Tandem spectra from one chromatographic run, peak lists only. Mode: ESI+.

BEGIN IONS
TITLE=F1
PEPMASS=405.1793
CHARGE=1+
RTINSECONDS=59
199.0638 34
200.0678 3
217.0744 61
218.0778 7
227.0587 16
227.0914 3
235.0850 7
245.0693 100
246.0726 12
263.0797 12
303.0852 3
323.1524 3
341.1629 8
359.1733 9
END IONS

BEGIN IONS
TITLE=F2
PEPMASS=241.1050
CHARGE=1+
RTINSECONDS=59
95.0495 16
99.0443 17
109.0650 13
123.0806 12
125.0961 16
140.0469 11
155.0701 20
165.0909 12
179.0701 12
181.0491 18
209.0815 11
223.0944 18
223.1361 12
241.1044 100
END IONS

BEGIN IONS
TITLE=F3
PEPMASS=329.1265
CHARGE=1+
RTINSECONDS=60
114.0928 9
125.0963 17
143.1082 8
151.0409 10
187.0303 54
199.0670 58
205.0413 64
205.0841 10
215.0370 11
217.0744 100
235.0885 10
311.1151 44
313.1317 28
329.1300 47
END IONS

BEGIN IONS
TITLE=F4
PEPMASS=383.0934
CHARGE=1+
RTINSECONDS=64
114.0924 1
127.0404 2
140.0679 5
183.1013 1
185.0418 21
186.0473 1
220.0373 1
220.0734 2
221.0417 14
221.0812 2
222.0486 2
225.0412 1
225.1130 2
383.0924 100
END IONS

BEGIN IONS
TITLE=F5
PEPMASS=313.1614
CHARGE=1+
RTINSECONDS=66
85.0297 7
95.0505 6
99.0453 6
105.0349 14
114.0915 34
137.0611 6
149.0596 100
151.0388 54
152.0437 5
183.1017 7
267.0562 7
295.1198 6
295.1569 8
297.1342 6
END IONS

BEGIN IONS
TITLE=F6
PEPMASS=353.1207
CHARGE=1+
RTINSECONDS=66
85.0295 1
104.1082 1
114.0921 3
127.0401 3
136.0753 1
143.1191 2
184.0745 1
185.0442 1
213.0031 1
216.0563 3
237.0060 1
241.0401 1
241.1075 1
353.1202 100
END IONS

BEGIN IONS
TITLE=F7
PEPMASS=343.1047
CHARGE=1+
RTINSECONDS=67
85.0295 2
97.0298 8
99.0452 4
105.0337 13
114.0915 10
127.0404 2
155.0713 2
163.0752 19
173.0945 5
181.0492 100
182.0287 2
182.0530 11
187.0297 4
343.1050 3
END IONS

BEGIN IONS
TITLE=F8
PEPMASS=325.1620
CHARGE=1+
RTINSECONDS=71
85.0297 66
95.0503 22
95.0869 20
107.0865 17
109.0657 18
114.0927 60
127.0401 16
141.0916 30
194.0950 20
267.1232 26
295.1178 17
307.1200 21
307.1565 100
309.1343 38
END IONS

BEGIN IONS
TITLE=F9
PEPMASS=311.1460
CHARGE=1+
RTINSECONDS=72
81.0345 5
95.0868 11
114.0929 12
125.0614 14
151.0388 100
169.0513 5
181.0865 19
183.1015 11
267.0534 10
267.1235 13
271.0288 5
293.1418 12
295.1201 12
295.1572 15
END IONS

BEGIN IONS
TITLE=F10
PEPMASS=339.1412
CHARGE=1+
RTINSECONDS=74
95.0502 2
99.0453 2
111.0824 1
123.0451 2
135.0818 2
181.0834 42
183.1011 3
190.0992 3
208.1111 11
281.1039 6
283.1195 2
321.1357 5
323.1447 9
339.1409 100
END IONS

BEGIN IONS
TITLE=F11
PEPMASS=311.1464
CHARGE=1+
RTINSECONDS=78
81.0343 3
85.0296 5
99.0453 4
125.0612 4
127.0403 3
151.0388 52
169.0513 4
181.0859 3
267.1199 8
293.1418 4
295.0852 5
295.1196 3
295.1520 2
311.1451 100
END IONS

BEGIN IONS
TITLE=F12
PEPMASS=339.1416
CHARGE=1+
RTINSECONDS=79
95.0502 2
109.0660 2
140.0697 1
183.1014 1
199.0298 2
208.1111 5
223.0963 2
225.1109 1
281.1021 3
283.1193 1
321.1367 7
323.1162 2
323.1511 8
339.1409 100
END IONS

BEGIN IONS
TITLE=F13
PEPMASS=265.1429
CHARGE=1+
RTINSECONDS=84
95.0496 48
119.0856 64
135.0804 99
159.0805 49
159.1166 56
161.0960 61
165.0908 60
175.0752 100
175.1114 49
187.1114 61
201.1271 52
203.1061 61
229.1222 50
247.1323 83
END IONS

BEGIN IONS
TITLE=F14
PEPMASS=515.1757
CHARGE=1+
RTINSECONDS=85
91.9259 1
140.0680 9
167.0717 1
189.0548 1
193.0507 1
220.0729 3
221.0792 1
283.1532 1
317.0843 13
318.0915 1
344.0012 1
383.1343 1
391.3965 1
515.1744 100
END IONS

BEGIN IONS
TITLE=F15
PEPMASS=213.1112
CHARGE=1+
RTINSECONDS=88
95.0496 26
99.0444 22
107.0858 44
109.0650 34
111.0819 24
123.0805 26
135.0803 31
149.0961 38
151.0752 57
153.0909 69
169.0858 100
177.0909 40
195.1014 95
213.1098 87
END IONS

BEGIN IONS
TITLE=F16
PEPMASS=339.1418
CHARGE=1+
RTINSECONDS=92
81.0711 2
95.0504 3
99.0449 2
109.0660 3
123.0818 2
139.0401 3
140.0695 4
239.0907 2
281.0992 7
283.1180 2
309.1348 2
321.1301 9
323.1522 7
339.1411 100
END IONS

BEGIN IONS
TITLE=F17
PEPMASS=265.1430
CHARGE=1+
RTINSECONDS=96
109.0650 47
119.0856 59
135.0803 85
147.0803 51
159.0803 48
159.1166 53
161.0959 58
165.0909 56
175.0751 100
175.1114 57
187.1115 66
201.1272 55
203.1063 76
247.1324 76
END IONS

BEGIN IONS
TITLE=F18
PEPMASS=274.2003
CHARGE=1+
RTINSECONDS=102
95.0507 92
99.0457 74
101.0613 36
109.0664 49
123.0459 32
139.0408 33
153.0932 100
155.0724 60
181.0885 35
211.1361 52
221.1209 35
223.0969 33
239.1316 35
241.1110 67
END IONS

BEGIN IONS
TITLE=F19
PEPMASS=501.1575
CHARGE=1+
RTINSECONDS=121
86.0976 2
95.0867 1
104.1086 3
137.0596 6
140.0698 9
167.0719 4
181.0509 1
184.0759 4
197.0832 3
207.1397 2
283.1552 3
317.0900 3
331.1162 12
501.1572 100
END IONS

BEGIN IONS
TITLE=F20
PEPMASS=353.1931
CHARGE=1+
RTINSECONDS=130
95.0505 3
99.0443 3
107.0857 2
109.0663 3
135.0803 2
149.0963 2
150.0550 3
165.0908 2
281.1347 3
323.1456 3
335.1504 3
335.1891 4
337.1673 4
353.1931 100
END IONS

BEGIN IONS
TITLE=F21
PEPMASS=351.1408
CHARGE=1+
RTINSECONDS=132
95.0495 5
99.0444 6
109.0650 5
123.0804 3
125.0599 3
127.0769 3
149.0978 3
184.0590 4
193.0649 3
250.0777 5
293.1352 5
335.1508 5
335.1889 5
351.1457 100
END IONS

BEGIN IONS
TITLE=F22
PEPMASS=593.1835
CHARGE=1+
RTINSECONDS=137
123.0441 3
137.0596 16
163.0391 2
181.0493 3
189.0520 10
233.0421 2
249.1158 2
250.0806 11
251.0880 12
307.1195 2
309.1350 5
309.1715 2
365.0836 6
593.1804 100
END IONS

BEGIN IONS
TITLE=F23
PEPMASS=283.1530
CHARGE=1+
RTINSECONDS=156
95.0495 35
95.0859 26
97.0651 31
99.0443 82
107.0857 26
109.0650 33
121.0285 29
123.0805 29
125.0597 27
205.1219 32
223.1324 32
247.1324 30
265.1424 68
283.1518 100
END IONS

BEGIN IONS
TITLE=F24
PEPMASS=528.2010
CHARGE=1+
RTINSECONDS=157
140.0466 2
155.0700 4
181.0493 100
182.0526 10
199.0598 9
325.0912 8
343.1017 6
END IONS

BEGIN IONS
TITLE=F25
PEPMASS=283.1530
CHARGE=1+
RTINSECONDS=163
95.0859 11
97.0651 16
99.0444 100
109.0650 9
123.0805 11
125.0597 14
135.0804 8
137.0960 10
139.0752 9
165.0908 18
183.1013 23
207.1013 12
265.1424 10
283.1514 65
END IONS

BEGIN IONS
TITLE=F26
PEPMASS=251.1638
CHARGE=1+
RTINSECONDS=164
85.0653 45
93.0703 79
99.0444 53
107.0858 44
109.0650 45
111.0806 64
123.0805 71
125.0961 80
133.1011 82
151.1116 52
169.1221 92
175.1115 53
233.1531 54
251.1673 100
END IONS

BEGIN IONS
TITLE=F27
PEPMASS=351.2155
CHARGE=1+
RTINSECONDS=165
99.0444 16
107.0858 9
109.0650 10
123.0806 9
125.0961 11
133.1011 8
149.0959 8
153.0908 8
167.1064 9
183.1015 9
293.1786 10
333.2109 11
335.1887 11
351.2200 100
END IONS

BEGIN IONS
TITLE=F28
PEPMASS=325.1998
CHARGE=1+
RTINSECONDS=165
93.0702 13
95.0495 18
95.0859 13
99.0443 33
107.0857 17
109.0650 24
123.0805 20
125.0961 18
137.0596 16
153.0908 14
163.0751 13
163.1115 12
177.0908 15
325.2037 100
END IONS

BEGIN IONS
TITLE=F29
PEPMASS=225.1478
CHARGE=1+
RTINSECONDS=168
99.0443 31
107.0857 12
109.0650 11
109.1013 17
121.1012 12
123.0804 16
125.0960 11
137.0959 29
149.0959 24
167.1063 17
189.1271 14
207.1376 100
208.1412 18
225.1460 72
END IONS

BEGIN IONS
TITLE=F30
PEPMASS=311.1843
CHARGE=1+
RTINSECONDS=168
93.0702 14
95.0859 18
99.0444 21
107.0858 16
109.0650 18
121.1012 14
123.0805 19
125.0597 26
125.0961 21
151.0388 76
155.1064 20
209.1169 37
237.0906 24
311.1815 100
END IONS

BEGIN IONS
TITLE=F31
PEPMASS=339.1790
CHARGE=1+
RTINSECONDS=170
95.0506 11
97.0663 9
99.0456 22
107.0871 11
109.0664 16
111.0820 18
123.0821 13
125.0978 13
135.0823 10
137.0615 13
149.0982 9
153.0931 15
267.1567 16
339.1770 100
END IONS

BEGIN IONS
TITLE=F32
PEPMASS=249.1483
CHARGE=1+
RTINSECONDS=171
93.0702 18
99.0444 21
107.0858 20
109.0650 19
121.0650 18
123.0805 19
133.1011 18
145.1012 28
163.1115 39
189.1272 23
191.1062 29
231.1377 24
233.1529 18
249.1508 100
END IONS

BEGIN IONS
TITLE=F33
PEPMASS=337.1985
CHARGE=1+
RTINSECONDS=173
93.0702 56
95.0495 100
99.0444 100
107.0857 62
109.0650 87
111.0806 56
123.0804 77
125.0961 84
135.0803 62
149.0958 55
153.0908 85
165.0908 57
319.1940 55
321.1730 54
END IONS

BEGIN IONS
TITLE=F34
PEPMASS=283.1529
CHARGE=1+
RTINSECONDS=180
95.0495 36
99.0443 75
101.0599 38
109.0650 27
121.0284 31
137.0959 27
191.1063 25
205.1219 52
223.1324 86
231.1374 30
247.1324 61
249.1480 26
265.1428 100
283.1513 79
END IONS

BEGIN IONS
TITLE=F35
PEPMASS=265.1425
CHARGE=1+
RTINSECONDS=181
93.0702 22
95.0495 23
99.0443 37
109.0650 28
119.0857 21
123.0805 22
135.0803 20
145.1010 22
161.0959 20
191.1062 24
231.1375 28
247.1324 20
249.1519 37
265.1416 100
END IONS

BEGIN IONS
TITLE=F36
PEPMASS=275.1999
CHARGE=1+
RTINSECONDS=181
93.0702 39
95.0859 41
99.0443 49
107.0857 50
109.1014 63
119.0856 43
123.0805 63
125.0598 48
125.0961 43
133.1010 48
135.0803 72
135.1167 43
147.1167 63
149.0959 100
END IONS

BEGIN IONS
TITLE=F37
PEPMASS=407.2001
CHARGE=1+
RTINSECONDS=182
95.0494 4
95.0860 4
97.0651 4
99.0443 6
107.0857 4
109.0650 5
123.0805 5
125.0976 6
165.0908 4
217.1463 5
251.1249 8
389.1923 8
391.2151 4
407.2023 100
END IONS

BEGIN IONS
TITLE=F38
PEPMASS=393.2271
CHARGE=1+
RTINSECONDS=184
93.0703 6
95.0495 7
95.0859 8
99.0444 10
107.0858 9
109.0650 9
121.1013 6
123.0805 10
125.0961 22
127.0753 6
149.0233 6
149.0979 6
167.0700 6
393.2313 100
END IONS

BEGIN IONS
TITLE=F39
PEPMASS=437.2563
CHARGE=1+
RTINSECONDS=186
81.0703 3
93.0703 4
95.0496 4
99.0443 4
107.0857 4
109.0649 5
111.0806 3
121.1012 3
123.0804 4
125.0961 4
149.0958 3
153.0906 3
419.2444 3
437.2539 100
END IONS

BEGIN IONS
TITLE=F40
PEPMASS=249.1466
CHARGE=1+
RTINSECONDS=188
85.0652 15
93.0703 10
99.0443 12
107.0857 11
109.0650 15
123.0805 12
131.0855 11
133.1010 11
135.0803 10
145.1010 14
175.1114 10
189.1269 11
191.1061 11
249.1500 100
END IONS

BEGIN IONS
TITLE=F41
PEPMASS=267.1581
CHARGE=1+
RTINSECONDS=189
81.0704 21
99.0444 28
105.0337 21
107.0857 20
123.0805 29
145.1009 20
151.0752 38
152.0831 31
166.0622 24
183.1013 40
209.1169 26
233.1533 21
249.1519 26
267.1563 100
END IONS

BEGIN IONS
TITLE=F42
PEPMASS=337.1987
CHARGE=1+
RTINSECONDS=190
95.0495 5
95.0859 4
99.0444 6
107.0858 4
109.0650 6
111.0806 4
123.0805 5
125.0961 5
135.0803 4
149.0960 4
153.0907 4
165.0908 4
319.1939 5
337.1976 100
END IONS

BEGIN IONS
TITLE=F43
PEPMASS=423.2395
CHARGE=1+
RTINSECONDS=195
93.0703 8
95.0495 9
95.0858 8
99.0443 13
107.0857 9
109.0650 13
111.0806 8
123.0804 11
125.0961 11
127.0752 7
135.0801 8
149.0957 8
153.0909 8
423.2383 100
END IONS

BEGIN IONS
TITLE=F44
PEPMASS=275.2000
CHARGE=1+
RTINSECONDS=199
93.0702 31
95.0859 44
99.0443 28
105.0701 28
107.0857 40
109.0650 28
109.1013 30
119.0856 30
121.1012 68
133.1010 38
147.1165 30
149.0959 36
167.1063 36
189.1270 100
END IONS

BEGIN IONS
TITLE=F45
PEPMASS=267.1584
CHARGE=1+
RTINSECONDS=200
81.0704 37
93.0702 35
95.0859 38
99.0444 57
107.0858 39
109.0650 39
121.1012 40
123.0804 37
135.0804 38
149.0960 31
191.1064 31
209.1169 49
249.1518 50
267.1572 100
END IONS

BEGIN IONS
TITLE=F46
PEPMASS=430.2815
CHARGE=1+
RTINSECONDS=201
81.0714 41
95.0506 40
95.0871 43
99.0457 100
107.0872 47
109.0664 61
123.0822 78
125.0978 77
127.0772 40
165.0934 59
183.1043 58
189.1148 48
227.1315 90
349.2001 56
END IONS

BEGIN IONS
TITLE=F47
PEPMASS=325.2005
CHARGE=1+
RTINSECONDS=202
83.0496 41
93.0702 47
95.0858 46
99.0443 100
107.0857 61
109.0650 63
123.0804 72
125.0960 66
127.1117 57
133.1010 42
135.0802 41
209.1531 49
289.1841 44
325.2039 53
END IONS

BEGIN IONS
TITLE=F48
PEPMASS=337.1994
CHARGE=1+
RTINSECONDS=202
81.0703 6
93.0702 7
95.0495 7
95.0859 6
99.0444 10
107.0857 8
109.0649 11
111.0805 6
123.0819 9
125.0961 8
133.1011 6
153.0908 7
279.1613 10
337.1976 100
END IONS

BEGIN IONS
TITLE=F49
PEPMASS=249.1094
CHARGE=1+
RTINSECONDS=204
85.0652 100
93.0702 91
99.0443 76
105.0701 63
107.0493 65
107.0858 73
109.0649 74
121.1012 72
123.0805 64
131.0854 70
133.1011 62
145.1009 73
163.1115 61
191.1063 65
END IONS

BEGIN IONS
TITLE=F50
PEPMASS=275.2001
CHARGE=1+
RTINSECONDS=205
81.0704 25
93.0703 30
95.0859 31
107.0858 37
109.0650 32
109.1014 27
119.0857 28
121.1012 37
133.1010 34
135.0802 27
147.1165 32
149.0961 30
189.1272 100
259.1149 27
END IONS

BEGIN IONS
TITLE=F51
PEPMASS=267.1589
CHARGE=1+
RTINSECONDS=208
81.0704 39
93.0702 36
95.0858 41
97.0651 40
99.0444 68
107.0857 49
109.0650 37
121.1012 40
123.0805 40
163.1116 36
181.1221 46
209.1170 47
249.1519 53
267.1613 100
END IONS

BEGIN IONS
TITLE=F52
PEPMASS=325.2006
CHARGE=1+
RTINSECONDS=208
83.0496 73
86.0968 59
91.0546 55
93.0703 59
95.0859 64
99.0444 82
107.0858 62
109.0651 63
123.0805 90
125.0961 64
137.0596 61
149.0960 55
183.1014 100
325.2030 87
END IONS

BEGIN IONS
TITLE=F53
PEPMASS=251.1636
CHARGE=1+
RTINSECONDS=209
81.0704 22
93.0703 43
99.0443 24
107.0858 29
109.0651 24
109.1014 26
123.0805 31
133.1011 41
147.1166 25
151.1116 28
175.1116 22
233.1532 23
247.0847 22
251.1622 100
END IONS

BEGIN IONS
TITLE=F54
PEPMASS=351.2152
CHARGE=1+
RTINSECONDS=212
93.0703 7
99.0443 8
107.0857 7
123.0804 6
125.0961 7
149.0958 8
165.0908 6
167.1064 6
183.1013 10
209.1168 11
251.1249 7
293.1738 16
333.2048 10
351.2138 100
END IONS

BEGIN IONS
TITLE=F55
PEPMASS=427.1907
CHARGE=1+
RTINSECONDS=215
81.0704 5
83.0496 6
93.0703 6
95.0496 5
95.0859 5
99.0443 10
107.0858 8
109.0650 8
123.0805 6
125.0961 9
127.0754 7
149.0960 7
151.0388 6
427.1927 100
END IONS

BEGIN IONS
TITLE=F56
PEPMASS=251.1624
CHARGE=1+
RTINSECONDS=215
85.0653 9
93.0703 19
99.0444 7
105.0702 6
107.0857 7
109.0650 7
123.0805 11
125.0961 13
133.1011 18
151.1116 12
169.1221 9
175.1115 9
233.1529 8
251.1616 100
END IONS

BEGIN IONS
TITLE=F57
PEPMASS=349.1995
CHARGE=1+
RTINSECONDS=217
99.0444 7
107.0857 4
109.0649 4
123.0805 4
125.0961 5
133.0624 4
149.0959 4
175.0728 7
183.1015 6
209.1166 4
233.1146 4
293.1739 5
333.2048 7
349.1981 100
END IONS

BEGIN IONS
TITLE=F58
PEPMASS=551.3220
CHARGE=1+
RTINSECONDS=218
104.1073 7
107.0869 5
125.0961 5
137.0596 7
149.0960 4
167.0699 5
184.0732 9
309.1660 4
335.1814 5
351.2200 4
435.2429 5
493.2773 6
533.3119 7
551.3203 100
END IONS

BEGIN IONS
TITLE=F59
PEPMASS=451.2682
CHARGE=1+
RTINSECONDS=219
99.0430 2
125.0961 2
137.0596 2
251.1249 5
309.1664 4
335.1821 32
336.1857 8
349.1974 2
377.1925 4
393.2239 11
394.2283 3
433.2568 7
434.2614 2
451.2672 100
END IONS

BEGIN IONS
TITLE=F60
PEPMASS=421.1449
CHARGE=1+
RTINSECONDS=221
93.0703 4
95.0495 4
95.0859 5
99.0444 5
107.0857 4
109.0650 5
109.1014 4
123.0435 4
123.0805 4
125.0961 6
135.0804 4
149.0961 4
229.1429 6
421.1455 100
END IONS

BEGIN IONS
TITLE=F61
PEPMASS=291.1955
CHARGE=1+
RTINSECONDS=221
81.0704 46
95.0859 52
99.0444 61
107.0857 70
109.0649 52
109.1013 46
119.0857 47
123.0804 55
125.0961 74
135.0803 59
149.0960 58
273.1871 54
275.2045 46
291.1998 100
END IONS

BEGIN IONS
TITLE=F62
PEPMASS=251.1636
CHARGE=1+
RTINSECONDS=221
81.0704 34
85.0652 41
93.0702 86
107.0858 44
109.0649 34
111.0806 40
123.0804 46
125.0961 34
133.1011 74
151.1115 52
169.1219 52
175.1115 36
233.1531 36
251.1668 100
END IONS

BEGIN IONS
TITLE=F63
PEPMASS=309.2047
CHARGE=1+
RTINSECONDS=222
83.0496 21
99.0443 81
107.0857 27
109.0649 33
123.0804 31
125.0960 26
127.1117 40
155.1063 21
163.1115 28
205.1220 100
223.1324 75
273.1844 24
291.1944 67
309.2032 61
END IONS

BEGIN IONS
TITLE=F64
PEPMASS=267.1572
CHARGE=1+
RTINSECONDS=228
81.0704 14
85.0652 12
93.0703 13
95.0859 14
99.0444 17
107.0857 14
109.0649 13
121.1012 14
123.0804 13
149.0959 12
209.1169 23
231.1375 12
249.1479 19
267.1563 100
END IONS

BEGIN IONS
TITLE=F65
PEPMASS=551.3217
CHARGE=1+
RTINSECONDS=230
86.0969 9
104.1072 19
107.0857 7
125.0961 8
137.0597 9
184.0731 71
309.1659 8
335.1814 11
393.2257 7
435.2316 10
493.2754 6
533.3101 9
534.3158 6
551.3186 100
END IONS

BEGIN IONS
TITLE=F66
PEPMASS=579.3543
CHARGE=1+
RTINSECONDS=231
93.0704 4
95.0495 4
99.0443 4
107.0857 5
123.0804 5
125.0961 7
137.0595 4
167.0700 7
181.0493 5
191.0704 5
463.2676 6
521.3113 5
561.3432 5
579.3516 100
END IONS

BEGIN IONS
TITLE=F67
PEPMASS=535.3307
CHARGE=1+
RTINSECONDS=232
99.0444 3
107.0858 4
109.0650 3
123.0804 3
125.0961 5
137.0595 6
309.1658 3
335.1819 4
419.2429 6
477.2856 5
517.3196 5
518.3220 2
519.3364 3
535.3282 100
END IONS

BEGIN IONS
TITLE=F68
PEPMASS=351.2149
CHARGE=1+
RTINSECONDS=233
93.0703 9
95.0859 8
99.0444 11
107.0869 8
109.0650 8
111.0806 7
119.0857 7
123.0805 9
125.0961 8
165.0908 7
183.1015 7
209.1169 8
333.2107 7
351.2139 100
END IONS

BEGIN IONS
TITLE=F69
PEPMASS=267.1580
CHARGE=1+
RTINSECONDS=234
81.0704 11
85.0653 9
93.0703 8
95.0859 11
99.0444 12
107.0858 11
109.0651 8
121.1014 9
123.0805 9
125.0962 9
209.1171 15
231.1376 10
249.1521 13
267.1564 100
END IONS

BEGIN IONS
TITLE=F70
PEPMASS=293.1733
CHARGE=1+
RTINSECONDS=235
81.0703 26
93.0703 26
95.0859 34
99.0443 35
105.0701 24
107.0857 32
109.1013 21
119.0856 23
121.1012 21
123.0805 29
133.1010 23
149.0959 28
275.2045 29
293.1771 100
END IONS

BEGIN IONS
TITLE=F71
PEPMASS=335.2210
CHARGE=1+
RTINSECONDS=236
81.0703 13
85.0653 13
93.0702 17
95.0858 19
99.0443 22
107.0857 19
109.0649 17
123.0804 16
125.0961 16
133.1010 15
145.1011 13
151.1135 13
167.0723 20
335.2246 100
END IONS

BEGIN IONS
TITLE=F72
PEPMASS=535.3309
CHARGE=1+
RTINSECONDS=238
99.0443 3
107.0857 4
109.0650 3
123.0806 3
125.0960 5
137.0596 5
251.1254 3
309.1664 4
335.1822 4
379.2086 3
419.2431 4
477.2857 5
517.3192 5
535.3279 100
END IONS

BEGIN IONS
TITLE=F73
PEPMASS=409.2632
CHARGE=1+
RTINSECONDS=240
83.0496 24
93.0703 28
95.0495 27
95.0859 27
99.0444 44
107.0858 45
109.0651 33
109.1014 24
121.1013 26
123.0805 37
125.0961 49
149.0959 26
163.1115 26
409.2630 100
END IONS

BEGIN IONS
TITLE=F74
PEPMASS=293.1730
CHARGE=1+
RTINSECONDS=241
93.0703 48
95.0859 40
99.0444 41
107.0857 43
109.0650 29
109.1014 30
121.1012 27
123.0433 45
123.0805 42
127.1117 29
133.1011 28
147.1166 30
149.0959 34
293.1772 100
END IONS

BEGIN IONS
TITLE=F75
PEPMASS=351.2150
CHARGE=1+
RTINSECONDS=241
81.0704 5
93.0703 7
95.0858 10
99.0444 9
107.0856 7
109.0649 7
121.1027 5
123.0804 8
125.0962 6
133.1013 5
149.0959 5
183.1017 6
333.2100 6
351.2138 100
END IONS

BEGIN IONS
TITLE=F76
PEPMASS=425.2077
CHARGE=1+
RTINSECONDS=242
81.0704 65
83.0496 83
93.0703 81
95.0859 96
99.0444 100
101.0600 75
107.0870 98
109.0650 84
109.1014 64
123.0805 82
125.0961 100
133.1012 64
163.1115 64
211.0939 64
END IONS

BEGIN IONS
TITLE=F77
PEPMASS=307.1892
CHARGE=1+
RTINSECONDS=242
81.0704 26
93.0703 27
95.0495 27
95.0858 30
99.0444 40
99.0808 24
107.0857 35
109.0650 28
123.0805 36
125.0961 24
135.0803 24
289.1837 24
291.1997 48
307.1934 100
END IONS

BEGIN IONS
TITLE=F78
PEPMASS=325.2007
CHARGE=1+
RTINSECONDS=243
81.0704 70
93.0703 77
95.0859 91
99.0443 77
107.0858 88
109.0651 73
109.1014 70
121.1013 68
123.0805 90
125.0962 100
137.0596 77
153.0908 66
291.1945 89
325.2045 69
END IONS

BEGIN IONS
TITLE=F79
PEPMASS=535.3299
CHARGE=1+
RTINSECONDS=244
107.0858 5
109.0651 4
111.0806 3
123.0805 3
125.0961 7
137.0596 5
149.0961 3
227.1267 3
335.1821 6
393.2272 4
419.2439 5
477.2865 5
517.3203 5
535.3282 100
END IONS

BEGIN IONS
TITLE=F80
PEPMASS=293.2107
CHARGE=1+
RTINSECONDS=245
81.0704 43
93.0702 44
95.0495 68
95.0859 53
99.0444 41
99.0807 39
107.0857 49
109.0650 37
123.0805 42
149.0959 48
151.1116 54
163.1115 48
209.1169 100
275.2047 44
END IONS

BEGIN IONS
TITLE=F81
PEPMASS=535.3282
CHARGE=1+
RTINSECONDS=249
95.0859 4
107.0858 6
109.0650 5
123.0805 4
125.0961 8
137.0598 5
149.0960 4
227.1269 5
335.1832 7
393.2256 5
419.2404 6
477.2826 9
517.3190 4
535.3279 100
END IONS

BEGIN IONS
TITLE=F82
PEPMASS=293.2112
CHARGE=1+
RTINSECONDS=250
81.0704 36
93.0702 56
95.0495 54
95.0859 46
99.0807 34
107.0493 33
107.0858 49
109.1013 34
119.0856 34
123.0804 37
127.1117 48
151.1116 76
275.2046 40
293.2155 100
END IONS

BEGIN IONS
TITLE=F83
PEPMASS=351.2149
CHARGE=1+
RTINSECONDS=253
81.0705 9
85.0653 7
93.0703 13
95.0859 10
99.0444 10
107.0858 12
109.0650 8
109.1014 10
111.0807 7
121.1013 8
123.0820 9
125.0961 9
165.0908 8
351.2140 100
END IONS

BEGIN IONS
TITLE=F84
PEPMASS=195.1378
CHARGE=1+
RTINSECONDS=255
81.0704 67
93.0702 63
95.0859 70
107.0858 59
109.1014 100
111.0807 42
121.1012 49
131.0871 34
133.1011 34
135.1167 39
149.0962 35
149.1324 63
167.1428 35
195.1406 52
END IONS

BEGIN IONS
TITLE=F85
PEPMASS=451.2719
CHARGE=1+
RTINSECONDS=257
81.0705 7
93.0703 8
95.0495 7
95.0859 9
99.0444 10
107.0858 10
109.0650 8
109.1014 7
119.0856 7
123.0804 8
125.0961 13
149.0958 7
227.1271 11
451.2690 100
END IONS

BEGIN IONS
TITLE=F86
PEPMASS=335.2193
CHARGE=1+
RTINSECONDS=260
81.0703 75
93.0702 84
95.0858 100
99.0443 75
107.0857 76
109.0650 67
109.1013 68
119.0856 79
121.1012 64
123.0803 74
125.0962 92
133.1027 67
151.1116 88
317.2145 84
END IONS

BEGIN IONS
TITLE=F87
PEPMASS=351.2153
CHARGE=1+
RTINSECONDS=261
81.0704 22
93.0702 35
95.0859 28
99.0444 23
99.0808 16
107.0857 24
109.0650 20
109.1014 20
119.0856 17
121.1012 17
123.0804 21
125.0976 20
333.2042 18
351.2201 100
END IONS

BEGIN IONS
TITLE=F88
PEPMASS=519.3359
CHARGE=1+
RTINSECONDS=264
81.0703 4
93.0703 4
95.0496 3
95.0860 5
99.0444 5
104.1073 5
107.0857 5
109.1014 4
123.0805 4
125.0961 7
184.0732 6
227.1262 4
461.2953 5
519.3348 100
END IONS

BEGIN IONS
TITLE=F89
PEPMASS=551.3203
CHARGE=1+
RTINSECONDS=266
81.0704 17
93.0703 18
95.0869 22
97.1016 16
99.0443 19
107.0857 26
109.0651 16
123.0806 20
125.0961 34
149.0960 18
227.1307 21
251.1253 28
335.1819 28
551.3169 100
END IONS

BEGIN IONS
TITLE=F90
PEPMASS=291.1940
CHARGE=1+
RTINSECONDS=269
81.0704 69
93.0702 94
95.0859 71
99.0807 66
107.0857 93
109.0650 74
121.1013 68
125.0961 79
135.0804 94
145.1010 65
149.0959 69
151.1114 75
273.1842 75
275.2046 100
END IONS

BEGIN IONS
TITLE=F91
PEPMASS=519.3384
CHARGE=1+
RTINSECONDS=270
81.0705 5
93.0703 6
95.0496 5
95.0859 6
99.0444 7
107.0858 10
109.0649 5
109.1014 5
123.0805 5
125.0961 10
149.0961 6
227.1305 4
461.2924 7
519.3365 100
END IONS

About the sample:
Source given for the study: drinking fountain
MS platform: Q Exactive
Preparation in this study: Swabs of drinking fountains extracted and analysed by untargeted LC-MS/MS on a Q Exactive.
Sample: setting: public drinking fountain; material: drinking fountain swab
Data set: Wide MS Course Human Habitat Group 5
Tags: Metabolomics, Meta-metabolimcs
